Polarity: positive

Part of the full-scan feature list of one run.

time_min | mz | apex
17.32 | 689.659 | 3.1e1
17.32 | 573.510 | 3.0e1
17.32 | 744.746 | 2.7e1
17.32 | 197.974 | 2.3e1
17.32 | 527.514 | 1.9e1
17.32 | 365.893 | 1.4e1
17.33 | 399.315 | 5.2e1
17.33 | 598.624 | 3.5e1
17.33 | 655.601 | 2.8e1
17.33 | 544.479 | 2.4e1
17.33 | 673.876 | 2.3e1
17.33 | 339.346 | 1.8e1
17.33 | 747.752 | 1.5e1
17.34 | 623.622 | 5.7e1
17.34 | 584.603 | 3.9e1
17.34 | 700.675 | 3.5e1
17.34 | 496.480 | 3.4e1
17.34 | 558.502 | 3.0e1
17.34 | 575.408 | 2.9e1
17.34 | 559.490 | 2.8e1
17.34 | 613.524 | 2.6e1
17.34 | 102.088 | 2.2e1
17.34 | 530.839 | 2.0e1
17.34 | 112.086 | 1.6e1
17.34 | 711.657 | 1.6e1
17.34 | 497.494 | 1.4e1
17.34 | 619.599 | 5.2e1
17.34 | 593.568 | 5.2e1
17.34 | 229.142 | 4.8e1
17.34 | 706.703 | 4.8e1
17.34 | 273.164 | 4.8e1
17.34 | 560.508 | 3.9e1
17.34 | 555.567 | 3.2e1
17.34 | 639.557 | 2.5e1
17.34 | 471.326 | 2.3e1
17.34 | 634.872 | 2.1e1
17.34 | 511.498 | 2.0e1
17.34 | 484.495 | 1.9e1
17.34 | 597.489 | 1.9e1
17.34 | 715.695 | 1.9e1
17.34 | 938.768 | 1.4e1
17.34 | 598.832 | 1.2e1
17.35 | 455.306 | 4.2e1
17.35 | 823.543 | 3.3e1
17.35 | 182.191 | 3.3e1
17.35 | 427.320 | 2.0e1
17.36 | 704.697 | 5.6e1
17.36 | 526.536 | 4.5e1
17.36 | 583.597 | 4.3e1
17.36 | 542.562 | 3.8e1
17.36 | 726.686 | 2.6e1
17.36 | 468.458 | 1.9e1
17.36 | 702.864 | 1.7e1
17.36 | 751.510 | 1.2e1
17.37 | 589.541 | 4.6e1
17.37 | 591.565 | 4.6e1
17.37 | 577.541 | 4.5e1
17.37 | 629.585 | 3.2e1
17.37 | 518.471 | 1.9e1
17.38 | 635.629 | 4.5e1
17.38 | 614.549 | 3.8e1
17.38 | 535.493 | 3.3e1
17.38 | 709.736 | 1.8e1
17.39 | 645.598 | 4.4e1
17.39 | 679.669 | 4.0e1
17.39 | 510.496 | 3.9e1
17.39 | 612.640 | 3.2e1
17.39 | 433.335 | 1.9e1
17.39 | 571.589 | 1.6e1
17.39 | 600.538 | 4.4e1
17.39 | 229.137 | 3.2e1
17.39 | 471.337 | 2.4e1
17.39 | 557.481 | 2.2e1
17.39 | 741.875 | 1.6e1
17.40 | 692.703 | 5.7e1
17.40 | 623.627 | 5.6e1
17.40 | 615.559 | 4.7e1
17.40 | 614.562 | 4.7e1
17.40 | 597.610 | 4.1e1
17.40 | 680.704 | 3.9e1
17.40 | 520.474 | 3.7e1
17.40 | 442.301 | 3.1e1
17.40 | 1022.640 | 2.9e1
17.40 | 518.460 | 2.0e1
17.40 | 484.479 | 2.0e1
17.40 | 136.023 | 1.6e1
17.40 | 705.816 | 1.6e1
17.41 | 623.445 | 4.9e1
17.41 | 567.562 | 4.7e1
17.41 | 570.588 | 3.8e1
17.41 | 572.510 | 3.6e1
17.41 | 673.633 | 2.8e1
17.41 | 619.455 | 2.7e1
17.41 | 673.895 | 2.1e1
17.41 | 559.399 | 1.5e1
17.41 | 470.470 | 1.2e1
17.42 | 633.602 | 5.5e1
17.42 | 690.678 | 5.2e1
17.42 | 524.509 | 5.1e1
17.42 | 587.522 | 3.5e1
